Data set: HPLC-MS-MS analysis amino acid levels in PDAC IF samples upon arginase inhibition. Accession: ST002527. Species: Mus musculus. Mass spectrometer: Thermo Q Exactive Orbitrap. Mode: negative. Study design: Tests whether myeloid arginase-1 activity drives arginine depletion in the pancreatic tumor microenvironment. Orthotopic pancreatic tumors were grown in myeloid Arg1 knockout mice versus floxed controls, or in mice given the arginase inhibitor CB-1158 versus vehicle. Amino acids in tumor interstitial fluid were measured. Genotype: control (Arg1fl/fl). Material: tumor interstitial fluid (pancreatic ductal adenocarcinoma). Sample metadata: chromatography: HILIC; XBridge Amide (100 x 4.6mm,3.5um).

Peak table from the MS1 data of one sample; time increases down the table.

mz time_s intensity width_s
112.0517 31 4.8e5 29
69.0095 31 3.5e5 39
119.0310 31 2.5e4 34
173.0043 33 2.6e5 191
138.0197 34 3.1e4 204
135.9711 38 4.8e5 214
105.0193 38 5.1e4 29
138.8901 38 1.8e4 70
232.9249 39 7.2e4 185
116.9286 42 6.9e5 68
162.8663 44 1.9e4 102
92.9280 45 3.8e5 193
141.0113 45 8.7e4 28
96.9220 45 3.7e4 84
140.9716 45 3.2e4 65
119.0310 53 2.4e4 29
140.6677 53 1.8e4 13
73.0296 55 4.9e5 12
112.0517 55 4.5e5 56
114.0561 55 3.9e5 98
160.8684 55 4.6e4 87
112.8960 55 3.6e4 191
119.0385 55 2.3e4 23
252.9786 56 7.9e4 172
142.9752 58 7.9e4 203
99.0085 58 2.0e4 22
101.0607 58 1.9e4 200
112.9857 59 1.7e5 189
61.0202 59 4.4e4 11
105.0193 61 5.5e4 40
121.0295 64 4.5e5 60
174.9343 64 2.2e4 23
73.0296 65 4.9e5 9
83.0254 65 4.0e5 36
118.9696 65 2.7e5 203
169.8341 65 2.6e5 119
94.9251 65 2.4e5 188
127.0014 65 1.3e5 209
171.8317 65 1.3e5 110
143.0212 65 9.6e4 213
124.0016 65 7.4e4 136
158.8710 65 5.6e4 88
171.0277 65 2.9e4 67
150.8897 65 2.3e4 33
305.0231 65 2.0e4 14
198.9756 65 1.8e4 28
114.9203 69 1.6e4 17
156.9844 70 4.8e4 36
124.9993 70 3.5e4 188
119.0308 70 2.4e4 33
140.9985 76 2.0e4 16
157.0140 76 1.8e4 36
89.0362 76 1.6e4 25
121.0312 78 3.0e4 20
119.0308 81 2.5e4 45
178.8433 81 1.5e4 186
141.3676 83 1.6e4 15
251.9806 84 2.5e4 119
60.0198 90 3.4e4 29
310.9022 90 1.6e4 169
187.0015 90 1.5e4 138
124.0517 94 1.5e4 158
99.0086 96 1.9e4 34
270.7783 96 1.6e4 93
116.9286 98 6.2e5 30
156.9843 101 4.8e4 36
250.9816 103 2.2e5 172
208.9859 103 1.7e4 152
105.0192 104 5.1e4 13
114.9207 104 1.5e4 19
116.9286 107 6.1e5 9
99.0085 109 2.0e4 14
237.9525 109 1.7e4 169
73.0296 112 4.9e5 23
141.0113 114 7.8e4 68
105.0192 114 5.6e4 6
140.8409 114 1.8e4 33
119.0314 120 2.2e4 25
156.9846 121 4.5e4 64
119.0307 121 2.4e4 50
105.0192 123 5.2e4 9
141.0261 123 2.6e4 14
83.0254 125 3.8e5 8
140.6678 126 1.8e4 31
105.0193 131 5.4e4 17
83.0254 134 3.7e5 8
73.0296 135 4.7e5 11
352.9455 135 3.0e4 179
99.0086 135 1.9e4 29
100.0039 137 2.6e4 189
121.0299 138 3.6e5 8
223.0200 140 1.3e5 78
198.9756 140 1.7e4 65
116.9286 141 7.0e5 33
83.0254 145 3.8e5 11
73.0296 149 4.8e5 11
105.0192 151 4.9e4 14
116.9286 152 6.8e5 9
236.9528 152 1.0e5 178
156.9843 152 4.8e4 36
